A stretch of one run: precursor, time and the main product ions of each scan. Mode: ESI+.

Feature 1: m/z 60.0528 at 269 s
59.931 / 8, 60.045 / 569, 60.053 / 1000, 60.081 / 486

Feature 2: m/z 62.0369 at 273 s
57.315 / 22, 58.855 / 26, 59.521 / 32, 62.037 / 1000

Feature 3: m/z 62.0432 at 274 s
62.032 / 137, 62.037 / 674, 62.043 / 1000

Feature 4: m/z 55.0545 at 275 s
51.023 / 19, 53.003 / 136, 53.039 / 356, 55.055 / 1000

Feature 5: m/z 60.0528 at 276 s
55.070 / 8, 60.053 / 1000

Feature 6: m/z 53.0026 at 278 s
50.015 / 9, 51.023 / 23, 53.003 / 1000

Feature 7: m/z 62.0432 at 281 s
58.477 / 17, 58.683 / 17, 62.043 / 1000

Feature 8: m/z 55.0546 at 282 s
51.023 / 11, 53.003 / 143, 53.039 / 372, 55.055 / 1000

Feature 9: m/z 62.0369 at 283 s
54.780 / 29, 59.127 / 23, 62.037 / 1000

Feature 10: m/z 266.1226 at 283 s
63.913 / 34, 66.998 / 37, 110.071 / 154, 116.967 / 57, 142.982 / 86, 156.997 / 273, 185.029 / 137, 187.044 / 43, 197.029 / 118, 199.044 / 535, 226.015 / 42, 241.091 / 1000, 241.742 / 42, 243.107 / 407, 248.114 / 189, 266.124 / 220

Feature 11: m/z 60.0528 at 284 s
54.006 / 15, 56.021 / 8, 58.088 / 7, 60.053 / 1000

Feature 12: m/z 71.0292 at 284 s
51.796 / 81, 53.003 / 312, 53.039 / 291, 53.939 / 146, 55.935 / 420, 58.998 / 126, 59.521 / 1000, 61.029 / 100, 68.526 / 469, 71.029 / 620

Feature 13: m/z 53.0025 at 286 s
50.015 / 8, 51.023 / 24, 53.003 / 1000

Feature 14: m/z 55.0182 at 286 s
51.023 / 52, 53.003 / 480, 53.039 / 1000, 55.018 / 125

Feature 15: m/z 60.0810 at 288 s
54.006 / 21, 60.081 / 1000

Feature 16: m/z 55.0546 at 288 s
51.023 / 14, 53.003 / 149, 53.014 / 21, 53.039 / 347, 55.055 / 1000

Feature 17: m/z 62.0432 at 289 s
59.521 / 15, 62.043 / 1000

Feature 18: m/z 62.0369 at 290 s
55.810 / 25, 59.521 / 27, 62.037 / 1000

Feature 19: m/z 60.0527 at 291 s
52.923 / 7, 54.006 / 11, 60.053 / 1000

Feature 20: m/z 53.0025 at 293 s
50.015 / 10, 51.023 / 25, 53.003 / 1000

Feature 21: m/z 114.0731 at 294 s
72.081 / 44, 72.937 / 1000, 73.047 / 46, 86.071 / 52, 90.948 / 625, 91.057 / 230, 104.082 / 22, 108.958 / 175

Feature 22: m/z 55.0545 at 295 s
51.023 / 16, 53.003 / 151, 53.014 / 21, 53.039 / 356, 55.055 / 1000

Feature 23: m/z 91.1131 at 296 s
55.054 / 24, 61.011 / 43, 62.990 / 48, 63.026 / 18, 65.039 / 61, 72.937 / 882, 73.047 / 361, 74.087 / 77, 75.026 / 22, 79.021 / 112, 81.000 / 76, 91.113 / 1000

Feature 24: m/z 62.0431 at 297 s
62.032 / 156, 62.037 / 635, 62.043 / 1000

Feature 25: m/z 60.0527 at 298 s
54.006 / 8, 60.053 / 1000

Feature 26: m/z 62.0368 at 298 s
55.019 / 25, 59.521 / 46, 62.037 / 1000

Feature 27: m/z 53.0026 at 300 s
50.015 / 9, 51.023 / 20, 53.003 / 1000

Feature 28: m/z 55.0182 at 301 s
51.023 / 44, 53.003 / 440, 53.039 / 1000, 55.018 / 132

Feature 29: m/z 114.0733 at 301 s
72.081 / 50, 72.937 / 1000, 73.047 / 51, 86.071 / 55, 90.948 / 653, 91.057 / 214, 108.958 / 169

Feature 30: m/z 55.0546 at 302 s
51.023 / 16, 53.003 / 141, 53.039 / 337, 55.055 / 1000

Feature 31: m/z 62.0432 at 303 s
55.934 / 15, 62.043 / 1000

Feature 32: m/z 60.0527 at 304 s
54.006 / 8, 57.984 / 7, 60.053 / 1000

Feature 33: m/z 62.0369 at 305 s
59.521 / 27, 62.037 / 1000

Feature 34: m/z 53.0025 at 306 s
50.015 / 8, 51.023 / 18, 53.003 / 1000

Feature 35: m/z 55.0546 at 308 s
51.023 / 16, 53.003 / 164, 53.039 / 334, 55.055 / 1000

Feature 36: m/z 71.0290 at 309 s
51.182 / 119, 53.003 / 545, 53.039 / 308, 54.470 / 122, 54.840 / 143, 55.935 / 455, 58.998 / 232, 59.521 / 1000, 60.022 / 168, 64.107 / 164, 68.527 / 769, 71.029 / 762

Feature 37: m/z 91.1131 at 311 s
55.935 / 27, 61.011 / 85, 62.990 / 82, 65.039 / 90, 72.937 / 1000, 73.047 / 470, 74.998 / 21, 79.021 / 145, 81.000 / 88, 91.113 / 171

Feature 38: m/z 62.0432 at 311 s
59.521 / 19, 62.043 / 1000

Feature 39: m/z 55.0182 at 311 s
51.023 / 34, 53.003 / 438, 53.039 / 1000, 55.018 / 130

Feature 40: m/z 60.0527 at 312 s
52.898 / 7, 60.053 / 1000

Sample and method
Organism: Homo sapiens
This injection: method: LC-MS/MS positive, data-dependent MS2 setting IE1; material: saliva
Data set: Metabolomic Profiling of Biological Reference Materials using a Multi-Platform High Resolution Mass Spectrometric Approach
